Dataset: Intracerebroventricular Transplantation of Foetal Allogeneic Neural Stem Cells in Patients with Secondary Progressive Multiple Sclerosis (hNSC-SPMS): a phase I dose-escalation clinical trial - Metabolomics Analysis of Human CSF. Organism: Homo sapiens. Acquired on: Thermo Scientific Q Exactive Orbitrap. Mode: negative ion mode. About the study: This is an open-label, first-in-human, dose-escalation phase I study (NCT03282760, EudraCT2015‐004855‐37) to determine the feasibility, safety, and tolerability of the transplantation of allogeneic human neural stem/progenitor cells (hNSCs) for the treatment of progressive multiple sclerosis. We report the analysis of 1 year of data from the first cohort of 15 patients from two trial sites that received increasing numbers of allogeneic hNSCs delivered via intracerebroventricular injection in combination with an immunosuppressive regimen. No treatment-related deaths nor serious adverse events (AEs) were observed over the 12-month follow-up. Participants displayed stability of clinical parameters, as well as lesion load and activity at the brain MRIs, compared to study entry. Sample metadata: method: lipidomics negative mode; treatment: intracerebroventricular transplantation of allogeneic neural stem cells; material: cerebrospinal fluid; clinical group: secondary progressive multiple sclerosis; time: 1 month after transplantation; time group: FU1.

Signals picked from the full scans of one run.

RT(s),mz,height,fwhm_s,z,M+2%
3,189.0663,7.6e3,2,-,-
4,136.0393,7.7e3,4,-,-
5,372.0664,8.8e3,6,-,-
5,324.1932,8.6e3,6,-,-
5,300.0264,7.0e3,2,-,-
5,226.1560,8.9e3,4,-,-
5,150.0119,8.6e3,5,-,-
5,152.0455,8.2e3,3,-,-
5,300.1469,8.1e3,5,-,-
5,135.0189,7.9e3,3,-,-
5,318.1827,7.3e3,3,-,-
5,200.8584,6.8e3,5,-,-
6,226.0289,9.9e3,4,-,-
6,289.1309,7.0e3,3,-,-
7,252.1719,1.0e4,3,-,-
7,255.1253,9.8e3,5,-,-
7,210.1325,8.4e3,3,-,-
7,208.0975,7.5e3,4,-,-
7,247.1453,8.6e3,3,-,-
7,426.0225,8.6e3,3,-,-
7,466.1113,8.5e3,2,-,-
7,303.1830,8.9e3,4,-,-
7,314.1627,8.9e3,4,-,-
7,248.1042,7.4e3,5,-,-
7,149.0598,7.1e3,3,-,-
8,524.1359,1.0e4,6,-,-
8,226.1086,7.5e3,3,-,-
8,360.0175,6.9e3,3,-,-
8,303.1467,1.1e4,6,-,-
8,183.0669,8.6e3,4,-,-
11,806.4037,1.1e5,5,-,-
14,200.9447,9.3e4,8,-,-
15,472.7130,9.6e4,7,-,-
15,282.9488,8.1e4,8,-,-
16,436.8018,1.2e5,6,-,-
16,378.8430,1.1e5,7,-,-
16,740.7714,1.1e5,6,-,-
16,530.7845,1.1e5,5,-,-
16,390.7971,1.1e5,6,-,-
16,636.7214,1.1e5,7,-,-
16,308.7940,1.1e5,5,-,-
16,516.7250,1.1e5,5,-,-
16,532.7559,1.1e5,6,-,-
16,666.5571,1.1e5,5,-,-
16,370.9451,1.0e5,6,-,-
16,576.8770,1.0e5,7,-,-
16,330.8415,1.0e5,6,-,-
16,286.9453,9.8e4,5,-,-
16,492.6802,9.8e4,5,-,-
16,496.7596,9.4e4,5,-,-
16,450.9518,9.2e4,6,-,-
16,728.9049,8.8e4,7,-,-
17,602.8926,1.2e5,7,-,-
17,498.8418,1.1e5,7,-,-
17,842.7415,1.0e5,6,-,-
17,482.8108,9.9e4,7,-,-
17,588.8580,9.7e4,6,-,-
17,300.9212,9.5e4,9,-,-
17,842.8241,9.4e4,7,-,-
17,436.9142,8.9e4,7,-,-
17,474.9962,8.3e4,6,-,-
17,449.0306,8.0e4,10,-,-
17,354.9115,8.0e4,9,-,-
19,578.7635,1.1e5,7,-,-
19,348.9666,1.1e5,11,-,-
19,518.9175,1.1e5,9,-,-
19,239.0772,1.1e5,5,-,-
19,214.9234,1.0e5,9,-,-
19,728.8214,1.0e5,5,-,-
19,460.8486,9.9e4,10,-,-
19,240.9652,9.1e4,7,-,-
19,391.0721,8.4e4,8,-,-
20,151.0603,1.2e5,4,-,-
20,708.8559,1.1e5,6,-,-
20,670.8627,1.1e5,5,-,-
20,600.9214,1.0e5,6,-,-
20,732.9003,9.6e4,6,-,-
20,385.0087,8.8e4,6,-,-
20,506.8550,8.4e4,10,-,-
20,413.0536,7.4e4,6,-,-
21,378.9561,1.1e5,8,-,-
21,486.8916,1.1e5,6,-,-
21,878.8801,1.0e5,4,-,-
21,524.9961,9.9e4,6,-,-
21,774.9957,9.3e4,4,-,-
21,624.8825,8.9e4,4,-,-
21,537.0171,8.6e4,6,-,-
21,706.8860,8.2e4,4,-,-
21,500.9520,7.9e4,6,-,-
21,731.0127,7.3e4,5,-,-
21,626.8799,6.3e4,4,-,-
22,592.9399,1.1e5,5,-,-
22,730.9310,1.1e5,4,-,-
22,754.9771,1.1e5,4,-,-
22,836.9463,1.1e5,3,-,-
22,902.9248,1.0e5,4,-,-
22,985.0100,1.0e5,4,-,-
22,714.8732,9.8e4,4,-,-
22,484.9204,9.4e4,6,-,-
22,860.9969,9.1e4,4,-,-
